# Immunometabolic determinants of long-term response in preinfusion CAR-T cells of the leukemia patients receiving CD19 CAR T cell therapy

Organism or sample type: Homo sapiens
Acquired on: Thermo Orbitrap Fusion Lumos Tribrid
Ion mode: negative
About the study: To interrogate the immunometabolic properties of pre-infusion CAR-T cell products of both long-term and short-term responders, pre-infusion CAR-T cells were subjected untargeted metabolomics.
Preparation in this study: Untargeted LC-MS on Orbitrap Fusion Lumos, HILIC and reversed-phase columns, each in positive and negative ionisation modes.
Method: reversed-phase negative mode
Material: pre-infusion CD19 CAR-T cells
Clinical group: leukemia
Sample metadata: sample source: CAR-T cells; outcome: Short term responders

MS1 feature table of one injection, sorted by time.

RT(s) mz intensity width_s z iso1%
91 115.9209 3.5e5 7 1 11
91 122.8943 1.8e5 5 - -
91 122.0249 1.1e5 3 - -
91 613.1410 8.7e4 3 - -
91 124.8913 5.4e4 5 - -
91 482.1027 1.7e5 4 1 25
92 144.9236 2.3e5 5 - -
92 121.0445 9.5e4 33 - -
93 127.8703 3.3e5 7 - -
93 135.9021 2.6e5 5 - -
93 219.8627 9.1e4 6 - -
93 102.9569 5.7e4 8 - -
93 101.9412 5.1e4 16 - -
94 201.8034 1.5e5 4 - -
95 209.8335 3.3e5 5 - -
95 114.9340 3.1e5 2 - -
95 285.8530 2.8e5 4 - -
95 309.9012 2.3e5 3 1 12
95 227.8944 2.3e5 6 - -
95 118.9269 1.7e5 2 - -
95 231.8848 1.5e5 5 - -
95 163.8471 1.3e5 5 - -
95 255.8609 1.2e5 3 - -
95 161.8500 1.2e5 5 - -
95 271.8318 1.1e5 3 - -
95 333.8775 1.0e5 3 - -
95 384.9354 1.0e5 3 - -
95 303.9136 9.8e4 4 - -
95 420.8414 9.7e4 4 - -
95 180.9732 9.6e4 4 - -
95 213.9185 9.3e4 5 - -
95 429.8597 9.0e4 3 - -
95 361.8725 8.9e4 3 1 22
95 193.8160 8.6e4 6 - -
95 355.8376 8.4e4 2 - -
95 179.8414 7.8e4 6 - -
95 275.9185 7.7e4 5 - -
95 371.9011 7.5e4 4 - -
95 257.8577 7.3e4 4 - -
95 181.8379 7.0e4 5 - -
95 342.8251 6.8e4 5 - -
95 309.8797 6.5e4 6 - -
95 279.8181 6.2e4 4 - -
95 116.0355 6.2e4 30 - -
95 329.8384 6.1e4 3 - -
95 136.8946 5.7e4 5 - -
95 293.8848 5.5e4 4 - -
95 410.8127 5.3e4 4 - -
95 349.8481 5.3e4 2 - -
95 520.9101 5.2e4 2 - -
95 213.8731 5.1e4 6 - -
95 287.8500 5.0e4 4 - -
95 233.8819 5.1e4 5 - -
96 127.0151 1.4e5 27 - -
96 188.9134 5.8e4 15 - -
96 258.9158 5.6e4 6 - -
97 444.0334 3.7e5 4 - -
97 466.0152 3.2e5 4 1 10
97 434.9447 2.8e5 3 1 42
97 112.9906 2.5e5 3 - -
97 512.9608 2.5e5 4 - -
97 485.9742 2.4e5 3 - -
97 482.0314 1.8e5 4 - -
97 212.9107 1.6e5 5 - -
97 115.9208 1.5e5 2 - -
97 112.9922 1.2e5 4 - -
97 460.0494 1.1e5 2 - -
97 470.9212 1.1e5 3 - -
97 356.0901 1.0e5 3 - -
97 368.0381 1.0e5 3 - -
97 540.0542 1.0e5 3 - -
97 502.9320 9.5e4 4 - -
97 437.9515 9.4e4 3 - -
97 472.0028 8.0e4 3 - -
97 580.9489 7.6e4 3 - -
97 443.9871 7.0e4 4 - -
97 472.9185 6.7e4 3 - -
97 436.0257 5.7e4 3 - -
97 715.1022 3.4e5 3 - -
98 202.0993 1.9e5 6 - -
98 202.0550 1.7e5 6 - -
98 201.3520 9.2e4 8 - -
98 202.8095 8.8e4 7 - -
98 458.0339 5.3e4 3 - -
98 199.0387 1.7e5 5 - -
98 202.1090 1.1e5 3 - -
98 201.9988 9.5e4 8 - -
98 202.0503 8.9e4 5 - -
98 436.0520 5.7e4 3 - -
99 202.0963 2.9e5 3 - -
99 112.9992 2.3e5 9 - -
99 202.0580 2.2e5 3 - -
99 201.6833 2.2e5 3 - -
99 202.1025 1.6e5 3 - -
99 808.3131 1.5e5 17 - -
99 202.1055 9.6e4 5 - -
99 201.0717 6.4e4 6 - -
100 127.0151 1.4e5 47 - -
100 709.1151 1.3e5 2 - -
100 506.9736 1.1e5 3 - -
